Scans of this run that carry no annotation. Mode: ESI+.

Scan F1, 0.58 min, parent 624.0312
  393.9687 (3)
  413.9745 (2)
  455.9859 (2)
  475.9911 (3)
  477.9870 (5)
  540.0042 (11)
  558.0144 (3)
  622.0286 (100)

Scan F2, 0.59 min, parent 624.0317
  393.9694 (2)
  455.9862 (3)
  475.9911 (3)
  477.9870 (5)
  540.0043 (11)
  558.0151 (4)
  622.0291 (100)

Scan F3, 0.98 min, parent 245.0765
  110.0716 (13)
  115.0555 (9)
  118.0649 (34)
  136.0782 (6)
  143.0718 (27)
  143.1163 (6)
  144.0789 (34)
  146.0581 (100)
  147.0622 (9)
  155.0814 (6)
  168.9209 (6)
  170.0597 (7)
  188.0678 (36)
  217.1070 (6)

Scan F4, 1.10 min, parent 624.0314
  393.9692 (3)
  413.9747 (2)
  455.9854 (2)
  475.9917 (3)
  477.9880 (5)
  540.0040 (12)
  558.0146 (4)
  622.0284 (100)

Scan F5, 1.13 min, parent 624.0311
  393.9683 (3)
  455.9845 (2)
  475.9919 (3)
  477.9881 (4)
  540.0041 (11)
  558.0137 (3)
  622.0288 (100)
  624.0311 (2)

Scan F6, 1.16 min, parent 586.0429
  151.0223 (16)
  171.1187 (15)
  173.0899 (15)
  199.1064 (15)
  215.1228 (15)
  314.2083 (15)
  352.9358 (15)
  414.9301 (17)
  419.5059 (17)
  475.9963 (17)
  539.9937 (15)
  558.0162 (100)
  559.0162 (20)
  586.0475 (32)

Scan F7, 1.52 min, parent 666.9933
  136.0620 (5)
  152.0563 (6)
  354.9514 (3)
  359.6819 (3)
  455.9848 (3)
  457.9738 (4)
  477.9886 (4)
  479.8147 (3)
  540.0067 (10)
  541.9974 (4)
  602.0203 (4)
  621.9250 (3)
  622.0260 (100)
  623.0278 (25)

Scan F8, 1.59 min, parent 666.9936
  136.0671 (6)
  268.0738 (4)
  413.9816 (6)
  415.9728 (5)
  455.9905 (6)
  477.9846 (5)
  519.9940 (4)
  540.0024 (18)
  558.0190 (5)
  602.0234 (5)
  622.0256 (100)
  623.0280 (26)
  623.9724 (4)
  624.0270 (5)

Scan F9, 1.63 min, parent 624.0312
  393.9694 (3)
  455.9853 (2)
  475.9908 (3)
  477.9880 (4)
  540.0039 (12)
  558.0137 (4)
  622.0286 (100)
  624.0291 (2)

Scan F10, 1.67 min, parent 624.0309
  393.9684 (3)
  455.9852 (2)
  475.9906 (3)
  477.9877 (4)
  540.0042 (11)
  558.0143 (4)
  622.0286 (100)
  624.0307 (2)

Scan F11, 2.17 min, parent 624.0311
  393.9692 (4)
  413.9748 (2)
  415.9707 (2)
  455.9860 (2)
  475.9912 (3)
  477.9872 (5)
  540.0036 (12)
  558.0145 (4)
  622.0284 (100)
  624.0317 (2)

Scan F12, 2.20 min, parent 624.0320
  393.9682 (3)
  413.9740 (2)
  455.9852 (3)
  475.9915 (3)
  477.9875 (5)
  540.0045 (12)
  558.0146 (3)
  622.0287 (100)
  624.0323 (2)

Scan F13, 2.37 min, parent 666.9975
  152.0557 (8)
  166.0730 (5)
  236.1158 (6)
  287.9449 (7)
  392.1559 (5)
  393.2313 (5)
  415.9668 (5)
  477.9818 (6)
  508.5699 (5)
  540.0023 (17)
  540.9986 (5)
  558.0052 (5)
  622.0266 (100)
  623.0298 (19)

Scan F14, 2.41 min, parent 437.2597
  102.0547 (29)
  112.0877 (33)
  129.1007 (63)
  225.1237 (19)
  244.1666 (19)
  253.1651 (100)
  258.1431 (44)
  270.1920 (19)
  340.1930 (22)
  371.2358 (31)
  382.2083 (25)
  399.2331 (82)
  428.7459 (23)
  437.2595 (30)

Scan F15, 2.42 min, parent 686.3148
  112.1371 (12)
  136.0636 (14)
  155.0780 (17)
  213.0839 (13)
  226.1528 (17)
  244.1643 (20)
  301.1871 (22)
  398.2376 (100)
  399.2393 (19)
  400.2459 (13)
  540.0075 (17)
  602.0254 (34)
  673.9368 (13)
  686.3101 (64)

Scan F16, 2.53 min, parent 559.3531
  110.0691 (18)
  129.1009 (18)
  131.0838 (27)
  155.0818 (17)
  155.1169 (15)
  304.1252 (17)
  310.1850 (19)
  386.1759 (19)
  394.9714 (15)
  426.8004 (16)
  458.3036 (25)
  497.3528 (23)
  542.3360 (20)
  559.3552 (100)

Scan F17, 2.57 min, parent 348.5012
  110.0503 (40)
  110.0727 (100)
  120.0807 (59)
  133.0297 (67)
  136.0601 (63)
  150.0574 (52)
  156.0764 (38)
  159.0756 (39)
  173.1336 (53)
  179.0614 (38)
  185.1070 (38)
  226.1617 (38)
  241.1268 (42)
  291.0511 (39)

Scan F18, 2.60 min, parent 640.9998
  136.0614 (24)
  227.1134 (16)
  306.1009 (13)
  395.8924 (15)
  489.7099 (14)
  537.6681 (13)
  542.0279 (15)
  562.8361 (17)
  571.3078 (17)
  582.0125 (22)
  583.0037 (14)
  602.0227 (100)
  625.8553 (14)
  639.3287 (17)

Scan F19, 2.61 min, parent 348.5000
  110.0704 (70)
  111.0888 (66)
  120.0850 (80)
  129.1013 (74)
  136.0629 (80)
  143.0806 (66)
  170.0586 (60)
  183.1461 (65)
  184.0997 (70)
  188.0692 (100)
  205.0966 (83)
  209.0695 (57)
  215.1353 (57)
  237.0866 (59)

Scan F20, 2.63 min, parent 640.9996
  152.0562 (19)
  155.0822 (19)
  165.1036 (14)
  191.0469 (14)
  248.9805 (19)
  284.8919 (14)
  295.1792 (14)
  321.1095 (17)
  376.1444 (16)
  576.2657 (14)
  582.3705 (15)
  589.8874 (15)
  602.0183 (100)
  638.9980 (14)

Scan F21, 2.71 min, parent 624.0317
  393.9692 (3)
  415.9709 (2)
  455.9863 (3)
  475.9915 (3)
  477.9879 (4)
  540.0047 (12)
  558.0144 (4)
  622.0287 (100)
  624.0314 (2)

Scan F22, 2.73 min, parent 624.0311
  393.9687 (3)
  455.9852 (3)
  475.9925 (3)
  477.9877 (5)
  540.0044 (13)
  558.0135 (4)
  622.0285 (100)

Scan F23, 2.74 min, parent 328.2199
  98.0557 (19)
  110.0683 (34)
  120.0792 (35)
  129.1023 (21)
  130.0877 (33)
  136.0721 (28)
  201.1233 (19)
  215.1354 (25)
  225.0927 (20)
  229.1522 (100)
  237.1347 (22)
  258.1433 (32)
  272.0850 (18)
  279.1783 (19)

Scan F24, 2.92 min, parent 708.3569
  101.0684 (17)
  129.0632 (17)
  129.1012 (100)
  183.1462 (16)
  185.0881 (16)
  195.1127 (24)
  203.0992 (15)
  216.1318 (21)
  217.0793 (26)
  240.1345 (15)
  325.1851 (16)
  442.2221 (17)
  471.7270 (20)
  619.2978 (18)

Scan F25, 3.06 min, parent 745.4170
  112.0866 (9)
  147.0765 (9)
  248.1215 (9)
  253.1683 (13)
  383.1957 (6)
  399.2314 (12)
  532.8992 (6)
  555.3360 (8)
  582.3290 (7)
  599.3471 (6)
  617.3569 (8)
  702.4012 (6)
  728.3945 (6)
  745.4188 (100)

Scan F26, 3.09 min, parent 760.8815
  130.0509 (23)
  169.0964 (30)
  213.0857 (21)
  240.1327 (38)
  241.0814 (31)
  259.0919 (22)
  342.1267 (100)
  343.1301 (30)
  360.1393 (40)
  413.1651 (55)
  431.1767 (22)
  444.2422 (20)
  541.2947 (30)
  612.3349 (31)

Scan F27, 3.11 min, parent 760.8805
  141.1028 (25)
  169.0962 (54)
  195.0729 (27)
  240.1324 (56)
  241.0808 (40)
  342.1267 (100)
  360.1388 (58)
  413.1646 (61)
  414.1707 (35)
  431.1713 (22)
  444.2434 (37)
  541.2962 (33)
  612.3352 (33)
  613.3347 (24)

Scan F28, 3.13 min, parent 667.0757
  110.0710 (23)
  129.1017 (100)
  130.0514 (10)
  148.0590 (17)
  173.1277 (39)
  187.1426 (11)
  201.1235 (12)
  242.1856 (11)
  253.0918 (10)
  368.1210 (14)
  505.1755 (11)
  614.8361 (8)
  622.0251 (39)
  623.0322 (11)

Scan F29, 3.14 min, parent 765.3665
  110.0705 (48)
  169.0978 (23)
  175.1203 (27)
  181.1036 (29)
  185.0921 (36)
  209.1026 (31)
  261.1259 (33)
  337.1942 (45)
  342.1253 (22)
  365.1924 (39)
  408.2315 (31)
  436.2238 (22)
  622.0259 (23)
  765.3675 (100)

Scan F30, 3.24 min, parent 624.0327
  393.9695 (3)
  455.9857 (2)
  475.9917 (3)
  477.9872 (4)
  540.0042 (11)
  558.0146 (4)
  622.0286 (100)

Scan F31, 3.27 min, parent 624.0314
  393.9689 (3)
  455.9852 (2)
  475.9920 (4)
  477.9882 (5)
  540.0048 (11)
  558.0151 (4)
  622.0292 (100)
  624.0301 (2)

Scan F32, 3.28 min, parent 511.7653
  110.0711 (17)
  129.1016 (33)
  136.0736 (100)
  140.0727 (14)
  141.1011 (16)
  158.0840 (23)
  159.0894 (19)
  175.1178 (39)
  185.0897 (25)
  201.1214 (13)
  203.1045 (16)
  211.1457 (15)
  229.0949 (21)
  278.1131 (15)

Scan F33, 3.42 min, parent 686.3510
  102.0521 (53)
  110.0715 (82)
  148.0601 (37)
  156.0104 (44)
  183.1484 (100)
  199.1046 (32)
  203.1002 (83)
  211.1435 (36)
  227.0979 (34)
  231.0957 (56)
  231.1274 (30)
  244.0885 (32)
  432.1845 (52)
  540.0041 (29)

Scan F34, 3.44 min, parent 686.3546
  129.1014 (54)
  141.0997 (25)
  183.1479 (100)
  186.0849 (26)
  189.0868 (32)
  199.1099 (28)
  203.1019 (51)
  211.1423 (44)
  217.0808 (30)
  219.1326 (27)
  231.0953 (44)
  466.2382 (31)
  571.3108 (42)
  571.8141 (36)

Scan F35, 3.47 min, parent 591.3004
  110.0723 (12)
  129.1015 (9)
  195.1099 (9)
  217.0839 (12)
  226.1173 (9)
  258.1051 (8)
  307.0013 (100)
  308.0052 (13)
  308.9983 (36)
  314.1348 (8)
  331.1650 (8)
  428.2140 (9)
  526.2699 (9)
  532.2780 (11)

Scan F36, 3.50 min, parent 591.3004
  110.0692 (6)
  120.0815 (6)
  129.1006 (13)
  175.1173 (5)
  189.1040 (5)
  217.0988 (6)
  260.0814 (5)
  270.1445 (6)
  307.0013 (100)
  308.0052 (10)
  308.9960 (27)
  331.1586 (5)
  532.2811 (9)
  559.2963 (5)

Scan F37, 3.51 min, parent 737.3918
  129.1015 (70)
  147.1109 (17)
  186.1222 (16)
  226.1549 (13)
  244.1651 (100)
  245.1667 (12)
  283.1379 (27)
  301.1504 (30)
  396.2233 (15)
  400.2153 (12)
  414.2332 (47)
  415.2357 (17)
  513.2979 (30)
  737.3923 (31)

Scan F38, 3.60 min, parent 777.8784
  129.1022 (65)
  175.1149 (84)
  198.0860 (65)
  286.1012 (55)
  303.1252 (62)
  329.1457 (62)
  357.1371 (50)
  458.1870 (85)
  532.2798 (70)
  759.4107 (100)
  760.4111 (53)
  768.8765 (52)
  769.3632 (82)
  777.8741 (82)

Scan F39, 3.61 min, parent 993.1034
  129.1018 (100)
  130.1046 (6)
  187.0710 (8)
  213.0864 (12)
  217.0806 (6)
  226.1175 (32)
  240.1333 (16)
  244.1279 (31)
  313.1852 (9)
  355.1608 (8)
  373.1704 (8)
  544.2050 (9)
  619.3007 (6)
  993.1140 (8)

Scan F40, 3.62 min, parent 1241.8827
  129.1016 (100)
  130.1037 (8)
  187.0683 (10)
  209.0906 (11)
  226.1165 (30)
  244.1301 (40)
  337.1482 (14)
  355.1592 (14)
  619.3026 (11)
  1101.5586 (8)
  1102.2399 (10)
  1215.1432 (8)
  1215.3696 (8)
  1241.8816 (100)

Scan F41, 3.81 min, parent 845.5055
  129.1023 (100)
  143.0784 (24)
  170.0986 (33)
  209.0962 (26)
  227.0703 (31)
  260.1937 (24)
  295.1762 (27)
  323.1721 (27)
  331.1661 (26)
  375.2472 (24)
  398.2267 (36)
  539.8051 (26)
  697.3275 (33)
  845.5050 (87)

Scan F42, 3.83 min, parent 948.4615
  133.0602 (8)
  169.0951 (8)
  187.0702 (8)
  227.0657 (42)
  245.0755 (31)
  258.1096 (10)
  286.1034 (8)
  288.1176 (30)
  301.1479 (20)
  316.1132 (100)
  317.1148 (16)
  387.1497 (68)
  388.1520 (15)
  486.2171 (8)

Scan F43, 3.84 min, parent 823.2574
  120.0798 (14)
  129.1013 (100)
  185.1279 (9)
  213.0867 (23)
  226.1175 (21)
  230.1502 (10)
  240.1307 (10)
  244.1283 (24)
  318.1104 (9)
  327.2007 (11)
  344.1268 (9)
  530.1910 (12)
  569.2531 (9)
  592.3009 (9)

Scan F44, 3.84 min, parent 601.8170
  120.0815 (22)
  127.0877 (32)
  129.1008 (34)
  136.0748 (27)
  141.1013 (38)
  169.0957 (35)
  173.0915 (34)
  186.1223 (100)
  187.1299 (24)
  209.1017 (20)
  214.1169 (65)
  226.1249 (20)
  285.1943 (20)
  438.7180 (20)

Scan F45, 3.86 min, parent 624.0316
  393.9694 (2)
  475.9929 (2)
  477.9881 (4)
  540.0042 (10)
  558.0142 (4)
  622.0294 (100)
  624.0309 (2)

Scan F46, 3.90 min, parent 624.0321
  393.9695 (3)
  475.9921 (2)
  477.9878 (4)
  540.0046 (11)
  558.0140 (3)
  622.0288 (100)
  624.0344 (2)

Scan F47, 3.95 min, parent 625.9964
  110.0713 (8)
  141.1013 (7)
  169.0969 (5)
  280.1386 (18)
  298.1405 (5)
  393.2203 (5)
  394.9743 (5)
  478.9932 (5)
  540.0042 (5)
  541.0070 (13)
  542.0096 (5)
  622.0248 (16)
  623.0295 (100)
  624.0314 (34)

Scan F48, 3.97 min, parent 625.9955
  110.0702 (7)
  120.0792 (6)
  129.1026 (4)
  393.9669 (6)
  394.9727 (4)
  477.9879 (5)
  478.9897 (5)
  539.9993 (10)
  541.0081 (18)
  542.0092 (6)
  559.0201 (6)
  622.0261 (27)
  623.0302 (100)
  624.0314 (55)

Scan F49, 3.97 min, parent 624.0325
  393.9688 (3)
  455.9851 (3)
  475.9922 (3)
  477.9877 (5)
  540.0043 (10)
  558.0145 (4)
  622.0287 (100)
  624.0333 (2)

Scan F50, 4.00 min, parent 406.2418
  110.0698 (20)
  127.0859 (25)
  129.1022 (63)
  142.0853 (40)
  171.1472 (53)
  187.1065 (100)
  201.1202 (40)
  203.0679 (19)
  215.1043 (32)
  226.1533 (19)
  229.1180 (29)
  248.1573 (36)
  298.1384 (52)
  376.2526 (31)

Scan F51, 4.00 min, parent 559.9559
  110.0715 (22)
  120.0801 (100)
  129.1012 (53)
  136.0748 (22)
  159.0921 (20)
  201.1214 (23)
  213.0873 (23)
  226.1176 (36)
  226.1528 (43)
  227.0996 (24)
  249.1199 (45)
  277.1141 (24)
  315.1648 (36)
  316.1694 (24)

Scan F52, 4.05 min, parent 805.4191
  129.1013 (10)
  153.1000 (6)
  158.0928 (9)
  175.1180 (9)
  270.1740 (6)
  287.1396 (14)
  356.1596 (14)
  374.1723 (9)
  375.1720 (11)
  455.2306 (9)
  495.2155 (6)
  527.8033 (6)
  677.3328 (6)
  805.4208 (100)

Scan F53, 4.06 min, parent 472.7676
  110.0710 (54)
  120.0798 (58)
  129.1012 (69)
  136.0746 (100)
  169.1315 (50)
  175.1204 (77)
  183.1140 (50)
  213.0862 (45)
  226.1520 (44)
  231.1106 (44)
  242.1502 (50)
  248.1382 (51)
  271.1754 (55)
  428.2611 (96)

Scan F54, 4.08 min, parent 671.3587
  110.0693 (28)
  129.1006 (100)
  136.0763 (30)
  169.1344 (24)
  185.0918 (26)
  187.1073 (24)
  228.1272 (33)
  284.1606 (40)
  400.2529 (32)
  457.2705 (29)
  516.2593 (46)
  587.2943 (31)
  588.3008 (27)
  657.3921 (32)

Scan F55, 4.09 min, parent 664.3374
  104.0533 (10)
  129.1015 (26)
  136.0750 (15)
  173.1295 (13)
  225.1012 (10)
  226.1143 (11)
  229.1159 (14)
  242.1868 (12)
  244.1236 (10)
  254.1481 (11)
  286.1206 (11)
  514.2791 (11)
  602.0272 (10)
  622.0267 (100)

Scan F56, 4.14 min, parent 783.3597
  120.0793 (13)
  129.1026 (100)
  166.0883 (12)
  198.1238 (12)
  213.0924 (18)
  226.1172 (37)
  227.0978 (13)
  244.1290 (32)
  262.1399 (18)
  344.1234 (14)
  453.2387 (12)
  530.1866 (12)
  567.2795 (12)
  783.3693 (12)

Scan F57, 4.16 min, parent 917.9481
  110.0695 (24)
  129.1002 (17)
  136.0766 (31)
  138.0541 (20)
  237.1219 (62)
  238.1256 (18)
  246.1793 (24)
  265.1177 (54)
  266.1243 (17)
  589.7778 (22)
  663.3229 (25)
  711.8643 (57)
  712.3574 (62)
  917.9485 (100)

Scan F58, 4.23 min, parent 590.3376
  120.0770 (31)
  129.0988 (100)
  147.1088 (55)
  169.1278 (34)
  185.1600 (55)
  197.1222 (34)
  201.1189 (31)
  211.1376 (32)
  213.1562 (37)
  215.1340 (26)
  242.1820 (36)
  260.1897 (35)
  345.1339 (37)
  432.1633 (26)

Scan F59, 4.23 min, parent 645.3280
  120.0770 (100)
  155.0762 (55)
  171.0698 (44)
  187.1009 (47)
  197.1212 (37)
  217.1282 (93)
  224.0964 (54)
  240.1239 (41)
  242.1093 (80)
  245.1205 (43)
  276.1278 (72)
  361.1782 (39)
  387.1946 (37)
  460.2063 (47)

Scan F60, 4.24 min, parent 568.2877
  120.0767 (35)
  129.0982 (70)
  136.0713 (100)
  143.0793 (36)
  147.1074 (24)
  159.0720 (26)
  165.0509 (26)
  173.1249 (24)
  185.0860 (24)
  211.1374 (28)
  226.1490 (36)
  273.1519 (25)
  400.2227 (23)
  472.2706 (22)

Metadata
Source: Homo sapiens
MS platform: maXis
Material: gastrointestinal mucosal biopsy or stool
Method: aqueous extract, maXis
Title: Human dataset
